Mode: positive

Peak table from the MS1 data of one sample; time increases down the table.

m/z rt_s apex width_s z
538.537 949 5.8e1 34 -
524.521 949 5.2e1 26 -
510.500 949 4.6e1 7 -
526.538 949 4.1e1 38 -
223.990 949 3.9e1 3 -
630.600 949 3.7e1 15 -
520.483 949 3.3e1 7 -
686.652 949 3.0e1 4 -
645.618 949 1.9e1 7 -
707.376 949 1.7e1 3 -
550.534 949 6.1e1 12 -
624.641 949 4.2e1 4 -
541.562 949 2.3e1 4 -
640.609 949 1.9e1 5 -
570.486 949 1.9e1 12 -
653.683 949 1.8e1 3 -
401.292 949 1.7e1 5 -
596.608 950 4.5e1 5 1
413.278 950 2.4e1 9 -
589.550 950 2.2e1 4 -
223.995 950 4.7e1 9 1
565.564 950 3.8e1 7 -
567.575 950 3.6e1 26 -
560.522 950 3.6e1 10 -
494.474 950 3.2e1 12 -
542.564 950 2.5e1 4 -
183.970 950 1.9e1 6 -
514.537 950 1.7e1 4 -
634.631 951 4.3e1 7 -
507.462 951 2.3e1 4 -
620.622 951 5.3e1 5 -
658.622 951 2.9e1 4 -
508.484 951 2.3e1 4 -
158.965 951 2.0e1 4 -
525.524 951 2.0e1 4 -
704.697 951 2.0e1 2 -
492.451 951 1.7e1 4 -
689.484 952 6.8e1 4 -
540.553 952 5.0e1 27 -
527.437 952 4.4e1 4 -
601.551 952 2.5e1 5 -
535.499 952 2.4e1 3 -
611.638 952 2.2e1 7 -
373.212 952 1.9e1 3 -
649.441 952 1.8e1 3 -
539.543 952 3.0e1 16 -
241.892 952 2.8e1 8 -
714.480 952 2.8e1 4 -
339.347 952 2.6e1 4 -
678.693 952 2.4e1 10 -
583.602 952 2.4e1 12 -
523.511 952 2.3e1 8 -
625.640 952 1.8e1 5 -
617.426 953 6.7e1 4 -
580.587 953 5.6e1 4 -
656.618 953 2.5e1 6 -
728.512 953 2.1e1 5 -
413.271 953 1.8e1 3 -
181.128 953 1.6e1 5 -
608.614 953 5.6e1 10 -
646.624 953 4.4e1 8 -
243.888 953 4.3e1 6 -
618.438 953 4.1e1 6 -
380.218 953 3.8e1 5 -
650.658 953 3.6e1 8 -
498.515 953 2.8e1 6 -
649.660 953 2.8e1 8 -
623.641 953 2.3e1 5 -
544.494 953 2.0e1 3 -
692.698 953 2.0e1 3 -
592.586 954 7.1e1 22 1
550.542 954 5.7e1 17 -
590.567 954 5.7e1 15 -
554.571 954 5.5e1 11 -
636.643 954 4.1e1 8 -
646.633 954 3.9e1 12 -
648.655 954 3.8e1 12 -
577.549 954 3.2e1 11 -
339.188 954 3.0e1 3 -
664.672 954 2.9e1 11 -
572.506 954 2.6e1 4 -
688.677 954 2.4e1 6 -
690.700 954 2.2e1 4 -
594.597 954 6.3e1 19 -
616.579 954 4.4e1 7 -
715.209 954 2.5e1 6 -
651.673 954 2.2e1 5 -
103.960 954 2.1e1 5 -
283.269 954 2.0e1 3 -
419.304 954 1.8e1 6 -
659.627 954 1.8e1 5 -
662.450 954 1.6e1 8 -
341.189 954 1.6e1 3 -
672.661 955 3.0e1 6 -
678.678 955 2.4e1 4 -
617.596 955 2.0e1 5 -
612.646 955 1.8e1 5 -
519.469 955 1.8e1 4 -
443.338 955 1.7e1 4 -
527.540 955 1.6e1 2 -
